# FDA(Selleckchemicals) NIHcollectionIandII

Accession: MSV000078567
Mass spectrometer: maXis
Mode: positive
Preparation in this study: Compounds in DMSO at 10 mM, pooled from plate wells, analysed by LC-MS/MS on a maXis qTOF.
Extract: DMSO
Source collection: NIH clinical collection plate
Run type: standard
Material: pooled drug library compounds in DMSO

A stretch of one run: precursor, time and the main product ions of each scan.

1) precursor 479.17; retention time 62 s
(66.23 8) (121.07 9)
(176.00 13) (243.03 8)
(271.05 34) (273.05 23)
(281.04 8) (289.06 55)
(290.06 10) (291.06 30)
(292.17 8) (299.06 15)
(477.61 9) (479.17 100)

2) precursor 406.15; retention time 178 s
(110.09 5) (200.53 6)
(261.03 9) (269.92 6)
(290.16 7) (296.22 5)
(298.89 5) (345.20 5)
(346.86 5) (403.15 7)
(406.08 6) (406.15 100)
(406.22 7) (406.28 5)

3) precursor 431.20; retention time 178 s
(194.10 5) (269.10 4)
(270.11 6) (314.11 5)
(316.09 7) (316.13 4)
(324.10 4) (341.13 8)
(354.13 5) (395.18 6)
(413.18 37) (414.19 7)
(429.18 25) (431.20 100)

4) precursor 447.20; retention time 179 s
(254.11 12) (291.15 13)
(315.09 8) (323.14 9)
(335.15 9) (357.12 12)
(373.13 8) (374.12 10)
(427.16 9) (429.18 15)
(431.19 10) (445.17 30)
(447.09 11) (447.19 100)

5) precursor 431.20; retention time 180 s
(269.11 12) (286.09 11)
(298.08 11) (312.10 11)
(324.10 12) (341.13 12)
(359.14 16) (376.15 10)
(395.18 19) (411.17 30)
(413.19 56) (414.19 13)
(429.18 77) (431.20 100)

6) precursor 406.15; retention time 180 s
(126.13 8) (133.92 7)
(189.08 8) (193.09 8)
(251.19 8) (260.93 8)
(263.02 8) (270.10 10)
(353.00 8) (369.27 8)
(388.13 13) (403.15 11)
(404.15 25) (406.15 100)

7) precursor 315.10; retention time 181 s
(208.08 8) (226.09 22)
(236.07 8) (239.08 21)
(240.09 9) (253.10 7)
(254.09 33) (256.08 21)
(268.10 17) (270.08 97)
(271.08 14) (271.11 10)
(285.09 13) (315.10 100)

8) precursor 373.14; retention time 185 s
(52.29 8) (112.11 14)
(148.06 8) (244.02 13)
(246.01 8) (260.02 12)
(274.03 11) (286.04 8)
(291.96 9) (356.20 9)
(358.11 8) (371.15 8)
(373.14 100) (373.22 10)

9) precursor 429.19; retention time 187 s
(215.06 6) (240.10 7)
(241.11 5) (268.10 8)
(269.10 23) (270.10 9)
(288.10 12) (289.10 7)
(339.12 6) (357.12 9)
(369.13 5) (411.17 21)
(412.16 6) (429.18 100)

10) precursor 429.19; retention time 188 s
(268.10 7) (269.10 18)
(269.16 5) (270.09 8)
(288.10 14) (329.13 5)
(338.12 5) (357.13 6)
(411.17 17) (412.17 12)
(419.19 6) (419.70 8)
(420.21 5) (429.18 100)

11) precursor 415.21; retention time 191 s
(124.11 11) (126.13 10)
(265.14 10) (300.10 20)
(307.10 10) (329.48 10)
(341.49 11) (348.16 12)
(359.14 16) (397.19 11)
(398.19 11) (405.83 10)
(406.19 16) (415.20 100)

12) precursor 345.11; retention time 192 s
(202.05 5) (234.08 6)
(241.10 4) (248.09 7)
(253.06 5) (255.09 5)
(268.06 6) (269.09 22)
(270.10 4) (284.09 6)
(286.09 7) (300.09 4)
(313.08 6) (345.11 100)

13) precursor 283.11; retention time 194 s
(125.15 2) (145.04 3)
(154.06 2) (178.07 4)
(181.09 4) (205.07 7)
(222.07 4) (223.09 12)
(233.07 4) (234.06 4)
(251.08 24) (252.09 3)
(282.94 3) (283.11 100)

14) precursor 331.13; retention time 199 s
(155.86 7) (169.07 9)
(195.09 9) (229.10 9)
(238.08 7) (253.08 17)
(254.10 10) (255.11 100)
(256.12 19) (271.10 9)
(283.11 14) (299.09 8)
(314.12 8) (331.13 57)

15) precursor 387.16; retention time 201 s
(54.36 5) (95.01 5)
(126.13 9) (175.15 5)
(179.06 5) (191.13 5)
(247.16 5) (261.03 5)
(318.06 5) (354.20 5)
(372.15 6) (384.16 15)
(385.17 13) (387.16 100)

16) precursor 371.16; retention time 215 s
(56.93 3) (98.10 4)
(126.13 21) (127.13 3)
(211.04 3) (244.21 3)
(258.05 6) (282.05 2)
(312.52 3) (326.18 2)
(345.21 3) (369.11 4)
(371.12 2) (371.16 100)

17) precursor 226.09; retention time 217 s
(62.29 6) (105.03 22)
(105.93 5) (109.11 7)
(120.01 10) (145.93 9)
(172.08 5) (184.98 5)
(186.96 5) (188.02 5)
(191.94 5) (200.90 5)
(225.69 6) (226.09 100)

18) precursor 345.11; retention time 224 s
(181.08 1) (209.08 2)
(226.08 2) (237.07 2)
(252.07 4) (256.10 5)
(267.09 4) (268.06 2)
(268.10 10) (269.10 2)
(270.10 2) (284.09 21)
(285.09 5) (345.11 100)

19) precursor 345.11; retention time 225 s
(196.08 3) (208.07 1)
(224.07 1) (226.09 1)
(236.07 3) (252.06 3)
(256.10 3) (257.10 1)
(267.09 2) (268.10 8)
(269.10 3) (284.09 27)
(285.10 5) (345.11 100)

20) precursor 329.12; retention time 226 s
(126.56 5) (193.55 6)
(222.08 5) (231.59 6)
(232.10 6) (240.06 5)
(248.09 8) (255.11 5)
(272.11 5) (283.17 5)
(284.09 12) (291.06 4)
(329.07 5) (329.11 100)

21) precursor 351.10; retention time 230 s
(76.67 7) (135.95 6)
(155.05 8) (185.75 6)
(233.19 6) (281.17 6)
(297.82 6) (320.08 6)
(336.11 7) (348.97 6)
(351.09 100) (351.15 6)
(351.20 6)

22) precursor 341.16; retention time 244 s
(102.42 2) (193.08 2)
(194.96 2) (230.03 2)
(240.23 2) (296.13 13)
(297.13 3) (298.06 2)
(298.14 2) (313.15 5)
(313.21 2) (322.13 2)
(339.28 2) (341.16 100)

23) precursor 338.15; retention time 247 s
(154.50 79) (189.14 88)
(252.20 73) (255.11 70)
(258.07 100) (259.54 75)
(277.18 100) (298.14 48)
(313.16 71) (315.15 80)
(335.06 68) (336.26 71)
(338.15 66)

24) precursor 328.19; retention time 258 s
(91.52 3) (175.00 4)
(236.07 3) (245.57 3)
(252.07 3) (253.10 4)
(268.10 6) (272.97 5)
(284.09 18) (285.09 5)
(285.27 5) (299.47 4)
(328.19 100) (328.24 3)

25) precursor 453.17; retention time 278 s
(277.01 3) (304.67 3)
(349.55 3) (357.07 2)
(369.83 3) (384.76 3)
(393.83 5) (401.94 3)
(410.50 3) (410.82 3)
(452.89 3) (453.02 4)
(453.17 100)

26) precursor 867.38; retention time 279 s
(453.17 100) (454.17 24)
(455.17 15) (456.17 5)

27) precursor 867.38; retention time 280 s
(437.19 3) (438.19 3)
(453.17 100) (454.17 32)
(455.17 10)

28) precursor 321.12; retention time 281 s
(187.06 5) (214.58 4)
(226.58 5) (251.09 7)
(252.06 6) (256.10 5)
(265.10 5) (268.10 9)
(272.09 4) (284.09 21)
(285.09 5) (321.02 8)
(321.12 100) (321.21 5)

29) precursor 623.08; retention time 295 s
(100.08 7) (116.05 17)
(152.01 8) (158.96 9)
(210.10 7) (229.98 7)
(283.04 10) (343.00 100)
(344.01 18) (345.00 55)
(346.00 14) (358.98 11)
(522.75 7) (557.77 9)

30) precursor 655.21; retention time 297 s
(265.10 8) (281.09 8)
(447.16 6) (503.17 6)
(505.17 6) (519.16 6)
(534.16 8) (535.16 6)
(578.16 12) (579.18 10)
(580.19 7) (596.19 10)
(597.21 7) (655.20 100)

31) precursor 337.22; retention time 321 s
(204.03 3) (229.16 4)
(236.18 4) (237.06 4)
(272.46 5) (337.07 3)
(337.21 100) (337.35 5)

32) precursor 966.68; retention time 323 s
(337.21 100) (337.64 5)
(338.22 24) (355.23 27)
(356.22 8) (648.92 5)
(651.44 60) (652.43 42)
(653.45 7) (691.82 5)
(728.72 6) (787.39 6)
(857.74 6) (922.69 5)

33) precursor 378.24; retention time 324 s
(337.21 100) (338.22 20)
(355.22 26) (356.22 7)

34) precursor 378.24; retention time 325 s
(107.97 5) (165.13 7)
(280.91 6) (316.23 7)
(334.93 6) (337.21 100)
(337.34 7) (338.21 24)
(339.21 5) (349.53 5)
(355.23 23) (356.23 7)
(375.51 7) (376.24 6)

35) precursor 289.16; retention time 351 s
(63.00 3) (86.26 2)
(99.26 3) (120.97 3)
(144.10 5) (177.03 6)
(195.04 2) (233.09 29)
(246.42 3) (251.11 7)
(251.20 3) (286.28 2)
(289.16 100) (289.29 2)

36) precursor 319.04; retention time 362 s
(116.05 21) (171.02 100)
(172.02 7) (173.01 10)
(319.04 54) (319.32 3)

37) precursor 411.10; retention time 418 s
(138.02 3) (143.44 3)
(196.31 5) (228.30 3)
(256.99 3) (301.14 5)
(336.50 3) (343.12 3)
(360.87 3) (371.16 6)
(373.19 3) (389.90 3)
(394.34 3) (411.09 100)

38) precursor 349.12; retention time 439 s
(165.11 4) (194.12 4)
(209.28 5) (210.12 4)
(217.93 5) (265.89 4)
(266.93 4) (290.15 4)
(306.09 4) (331.17 4)
(336.56 5) (349.12 100)
(349.18 6) (349.26 4)

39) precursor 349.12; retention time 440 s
(349.12 100)

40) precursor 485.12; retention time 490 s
(182.08 5) (231.63 6)
(336.95 6) (368.29 5)
(371.18 7) (419.95 6)
(442.18 5) (460.83 5)
(468.83 6) (469.96 6)
(482.39 5) (482.80 5)
(483.31 7) (485.11 100)

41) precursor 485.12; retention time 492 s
(145.84 2) (226.95 2)
(272.85 2) (287.19 2)
(288.92 1) (299.07 2)
(361.20 2) (376.13 2)
(408.37 2) (430.13 2)
(470.81 2) (483.26 2)
(485.11 100) (485.18 5)

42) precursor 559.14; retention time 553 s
(278.84 5) (301.21 13)
(302.21 4) (308.91 5)
(396.92 5) (428.71 5)
(434.91 5) (457.85 5)
(492.13 5) (505.69 7)
(516.49 5) (548.87 6)
(559.13 100) (559.38 10)

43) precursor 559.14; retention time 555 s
(152.08 2) (218.93 2)
(226.95 2) (249.11 2)
(288.92 2) (292.92 2)
(301.21 4) (302.22 2)
(352.89 2) (422.05 2)
(424.36 2) (444.88 2)
(559.13 100) (559.38 7)

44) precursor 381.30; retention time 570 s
(84.24 6) (151.33 5)
(177.16 5) (226.95 5)
(227.95 6) (243.39 5)
(277.60 5) (305.10 5)
(314.85 6) (329.12 6)
(337.87 5) (375.95 5)
(381.24 5) (381.30 100)

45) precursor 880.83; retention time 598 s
(134.56 6) (172.12 9)
(197.98 5) (226.95 11)
(378.91 7) (470.58 5)
(471.11 100) (471.23 6)
(472.11 38) (472.18 6)
(473.10 66) (474.10 31)
(475.10 12) (476.11 7)

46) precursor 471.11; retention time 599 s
(116.05 6) (117.06 3)
(128.14 5) (172.12 35)
(173.12 4) (184.89 3)
(204.82 3) (268.03 4)
(268.45 3) (270.04 3)
(286.03 7) (395.16 3)
(471.10 100) (471.33 6)

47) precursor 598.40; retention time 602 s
(106.97 8) (158.97 12)
(193.05 7) (226.95 21)
(228.96 6) (248.12 6)
(256.94 7) (362.93 11)
(461.26 7) (562.37 6)
(588.42 7) (595.92 9)
(598.40 100) (598.50 8)

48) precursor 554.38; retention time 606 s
(200.95 11) (216.92 14)
(226.96 15) (362.93 7)
(402.63 8) (420.88 16)
(424.13 11) (485.44 8)
(488.87 8) (509.97 8)
(523.34 8) (543.41 10)
(543.88 10) (554.37 100)

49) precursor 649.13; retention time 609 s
(133.99 7) (158.97 9)
(226.95 20) (245.02 9)
(265.16 9) (378.90 5)
(430.91 6) (446.89 6)
(447.90 7) (511.86 8)
(647.43 9) (649.12 100)

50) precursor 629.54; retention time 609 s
(148.07 31) (174.94 32)
(207.03 34) (223.06 100)
(281.06 37) (283.05 36)
(285.00 31) (297.08 70)
(355.07 41) (362.94 38)
(373.09 52) (520.16 31)
(597.33 40) (629.54 65)

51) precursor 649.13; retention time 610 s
(150.97 7) (158.97 8)
(178.12 7) (288.12 7)
(294.94 8) (428.02 8)
(430.91 11) (442.87 13)
(580.17 8) (585.01 7)
(645.47 9) (646.46 11)
(647.43 12) (649.12 100)

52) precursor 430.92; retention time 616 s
(121.06 7) (123.11 7)
(139.89 7) (158.96 39)
(162.97 7) (193.10 7)
(198.65 8) (226.95 100)
(227.95 7) (243.05 7)
(294.94 11) (301.13 7)
(336.92 7) (351.00 8)

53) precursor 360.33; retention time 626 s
(74.07 2) (158.96 6)
(178.41 3) (226.95 11)
(231.38 2) (245.80 2)
(278.87 2) (283.04 2)
(358.15 2) (360.22 2)
(360.32 100)

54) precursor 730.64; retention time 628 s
(82.34 5) (200.95 6)
(203.92 6) (216.94 6)
(226.95 19) (262.88 6)
(281.18 9) (322.87 7)
(326.92 7) (361.33 6)
(393.30 100) (394.30 38)
(395.30 6) (728.52 5)

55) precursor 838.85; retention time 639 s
(195.99 9) (226.95 100)
(228.96 7) (242.93 14)
(362.92 17) (430.91 24)
(498.90 13) (566.88 32)
(634.87 25) (702.86 16)
(737.96 9) (770.86 18)
(838.56 8) (838.83 14)

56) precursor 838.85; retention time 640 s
(226.95 100) (235.13 9)
(260.94 14) (303.89 9)
(329.24 9) (362.93 44)
(430.91 39) (498.90 16)
(562.79 9) (566.89 24)
(567.89 9) (701.01 9)
(702.85 20) (770.84 10)

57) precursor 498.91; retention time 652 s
(67.91 3) (126.94 4)
(137.06 3) (153.11 3)
(158.96 11) (226.95 100)
(227.96 8) (294.94 10)
(362.92 22) (430.91 4)
(466.31 3) (467.79 3)
(496.32 6) (499.12 3)

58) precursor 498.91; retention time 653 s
(158.96 16) (226.68 3)
(226.95 100) (227.95 4)
(228.95 4) (294.94 6)
(362.92 24) (363.93 5)
(457.13 4) (496.31 6)
(496.57 4) (496.81 3)
(497.31 3) (498.81 3)

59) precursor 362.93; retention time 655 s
(136.46 12) (150.95 8)
(158.96 95) (159.97 7)
(160.97 7) (173.14 8)
(226.95 100) (228.96 8)
(335.11 8) (360.25 7)
(360.32 7) (361.33 8)
(363.18 14) (363.23 15)

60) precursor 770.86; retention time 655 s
(158.96 29) (226.95 100)
(227.83 7) (356.45 7)
(362.93 24) (363.93 11)
(430.92 37) (498.90 35)
(556.87 6) (566.89 33)
(567.89 7) (634.86 14)
(635.89 8) (702.85 16)

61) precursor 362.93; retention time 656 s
(100.11 6) (122.08 5)
(144.98 5) (158.96 71)
(226.95 100) (227.95 5)
(243.16 7) (318.29 6)
(360.33 6) (361.23 8)
(361.32 5) (363.19 6)
(363.25 9) (363.30 6)

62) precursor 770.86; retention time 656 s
(158.96 37) (226.95 100)
(228.95 11) (362.93 18)
(430.91 43) (431.91 16)
(498.90 47) (566.90 20)
(630.79 9) (634.88 20)
(635.87 10) (702.86 11)
(703.88 9) (770.87 11)

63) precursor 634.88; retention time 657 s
(93.36 5) (152.00 5)
(158.96 27) (226.95 100)
(226.99 5) (230.93 5)
(294.94 9) (362.93 66)
(363.93 8) (430.91 64)
(431.92 20) (498.89 18)
(566.89 14) (633.09 8)

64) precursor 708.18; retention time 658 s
(158.96 14) (216.92 18)
(224.17 13) (226.95 49)
(430.91 11) (431.91 14)
(432.92 16) (447.91 16)
(498.90 15) (626.85 10)
(697.41 10) (699.06 11)
(705.48 16) (708.17 100)

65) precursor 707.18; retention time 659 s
(158.97 8) (200.96 2)
(226.95 13) (272.92 2)
(362.93 6) (430.91 7)
(431.91 5) (498.91 4)
(566.88 3) (567.88 4)
(702.86 2) (705.49 3)
(707.17 100) (707.30 4)

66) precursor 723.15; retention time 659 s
(107.97 7) (135.75 8)
(226.95 20) (243.93 8)
(355.08 7) (441.30 6)
(503.77 8) (515.88 7)
(566.89 7) (703.89 7)
(720.46 11) (720.51 6)
(721.47 8) (723.14 100)

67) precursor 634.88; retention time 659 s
(158.96 24) (226.95 100)
(362.93 68) (363.95 9)
(403.24 8) (430.92 58)
(431.90 8) (432.93 9)
(498.89 20) (521.10 7)
(566.89 8) (631.44 9)
(632.44 12) (634.87 12)

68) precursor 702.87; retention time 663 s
(109.82 10) (158.96 30)
(226.95 100) (227.96 9)
(294.94 23) (362.93 27)
(376.83 9) (430.91 65)
(431.92 11) (432.92 10)
(498.90 18) (566.89 13)
(634.87 14) (702.86 8)

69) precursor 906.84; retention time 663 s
(158.96 35) (226.95 100)
(294.94 11) (361.28 7)
(361.49 9) (362.92 26)
(430.91 15) (498.90 20)
(634.88 23) (635.88 15)
(702.85 14) (770.85 25)
(838.83 11) (872.82 7)

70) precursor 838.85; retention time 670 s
(158.96 22) (213.34 6)
(226.95 100) (294.96 12)
(323.15 5) (362.92 25)
(430.91 13) (498.90 10)
(566.88 39) (567.89 8)
(634.87 19) (702.86 23)
(770.84 10) (838.57 5)

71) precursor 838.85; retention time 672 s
(57.44 9) (158.96 19)
(226.95 100) (227.22 10)
(227.95 17) (294.94 9)
(362.92 30) (430.91 26)
(498.89 12) (566.89 48)
(634.88 17) (702.86 28)
(770.85 17) (838.56 10)

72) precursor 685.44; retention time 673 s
(158.97 6) (226.95 11)
(239.05 5) (244.96 4)
(268.94 5) (380.93 5)
(425.33 4) (430.91 8)
(497.32 5) (530.88 4)
(554.40 5) (682.49 6)
(685.44 100) (685.70 4)

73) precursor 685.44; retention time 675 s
(106.97 8) (117.99 6)
(158.96 5) (226.95 5)
(239.96 6) (294.94 7)
(297.83 6) (343.93 5)
(404.90 6) (486.57 7)
(498.91 7) (643.10 6)
(651.88 6) (685.44 100)

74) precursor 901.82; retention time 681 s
(226.95 100) (286.99 8)
(362.92 28) (367.91 8)
(420.90 9) (430.91 20)
(498.88 15) (566.88 13)
(567.89 8) (634.88 14)
(692.83 8) (702.85 10)
(770.85 21) (838.84 11)

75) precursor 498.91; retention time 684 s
(67.61 4) (133.09 4)
(158.97 20) (226.95 100)
(227.95 6) (228.95 5)
(294.94 7) (295.95 4)
(362.93 25) (430.91 12)
(496.32 8) (496.81 4)
(496.84 4) (497.37 4)

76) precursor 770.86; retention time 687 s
(55.17 7) (158.97 25)
(225.27 8) (226.95 100)
(243.95 7) (294.94 9)
(362.92 22) (430.91 19)
(498.90 46) (499.90 10)
(566.88 26) (634.88 14)
(702.88 8) (770.88 9)

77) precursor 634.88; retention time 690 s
(158.96 24) (226.95 100)
(227.03 5) (227.96 13)
(294.94 7) (362.93 89)
(363.93 9) (429.62 6)
(430.92 83) (431.91 9)
(498.90 17) (500.90 7)
(511.81 6) (598.89 6)

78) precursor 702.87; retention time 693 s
(158.97 47) (215.05 7)
(226.95 100) (294.94 8)
(357.96 6) (362.92 29)
(366.94 6) (428.98 5)
(430.92 61) (431.92 12)
(498.90 20) (499.04 6)
(566.89 14) (567.89 7)

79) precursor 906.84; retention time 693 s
(158.97 17) (159.97 10)
(226.95 100) (362.93 62)
(430.91 38) (498.90 19)
(505.86 10) (566.89 11)
(634.88 47) (635.88 12)
(702.87 17) (703.86 12)
(770.85 26) (906.83 11)

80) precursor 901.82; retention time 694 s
(77.37 9) (102.91 8)
(158.96 14) (226.95 100)
(284.60 8) (294.94 10)
(362.93 25) (420.89 10)
(430.92 19) (624.87 10)
(634.87 43) (702.86 33)
(761.87 9) (897.58 9)

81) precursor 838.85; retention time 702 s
(86.55 7) (158.96 11)
(226.95 100) (227.95 8)
(362.93 17) (363.93 8)
(379.91 6) (430.91 18)
(498.91 17) (566.89 42)
(634.88 7) (702.86 33)
(770.84 13) (838.84 13)

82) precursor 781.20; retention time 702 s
(158.96 5) (205.08 5)
(226.95 18) (244.95 5)
(379.39 5) (447.91 6)
(507.85 5) (583.88 7)
(612.41 5) (634.83 5)
(719.85 5) (779.51 11)
(781.19 100) (781.52 7)

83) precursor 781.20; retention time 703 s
(158.96 7) (216.92 3)
(226.95 18) (227.95 3)
(231.16 3) (295.95 3)
(319.25 3) (362.93 3)
(430.92 8) (446.89 6)
(763.59 3) (779.51 6)
(780.93 3) (781.18 100)

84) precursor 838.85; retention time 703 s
(101.17 8) (158.96 17)
(226.95 100) (227.96 11)
(362.93 22) (430.91 30)
(432.92 9) (498.90 10)
(566.88 37) (567.89 10)
(634.87 25) (636.89 7)
(641.17 7) (702.86 33)

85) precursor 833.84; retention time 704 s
(83.85 9) (158.97 23)
(201.63 11) (226.95 100)
(228.95 9) (294.94 11)
(362.92 21) (430.91 27)
(498.90 25) (566.88 30)
(630.55 9) (634.87 21)
(702.86 55) (833.64 10)

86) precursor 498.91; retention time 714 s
(158.97 10) (226.95 100)
(227.95 5) (294.94 8)
(362.93 19) (430.92 6)
(457.12 4) (495.57 3)
(496.31 5)

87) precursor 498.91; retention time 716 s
(158.96 18) (226.95 100)
(227.95 3) (294.94 6)
(362.92 13) (430.92 7)
(496.33 5)

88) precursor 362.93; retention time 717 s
(120.21 5) (158.96 76)
(226.95 100) (228.96 5)
(249.18 5) (268.27 5)
(294.93 6) (300.01 5)
(360.28 5) (361.14 10)
(361.34 5) (361.38 5)
(363.21 6) (363.24 11)

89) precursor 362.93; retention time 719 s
(90.98 5) (93.19 5)
(158.96 93) (159.96 5)
(161.10 5) (207.30 5)
(226.85 4) (226.95 100)
(228.96 5) (232.98 5)
(249.14 4) (294.95 5)
(363.17 6) (363.24 5)

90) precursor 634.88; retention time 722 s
(158.96 38) (226.95 100)
(227.96 5) (228.96 6)
(362.93 86) (363.93 7)
(364.92 5) (430.91 63)
(431.92 11) (432.92 5)
(498.90 16) (566.90 16)
(631.44 6) (634.89 8)

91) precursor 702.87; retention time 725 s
(158.96 27) (159.97 8)
(226.95 100) (227.96 9)
(294.94 6) (362.93 36)
(364.94 5) (430.92 51)
(431.92 5) (498.90 18)
(566.89 15) (634.89 9)
(636.89 5) (702.86 5)
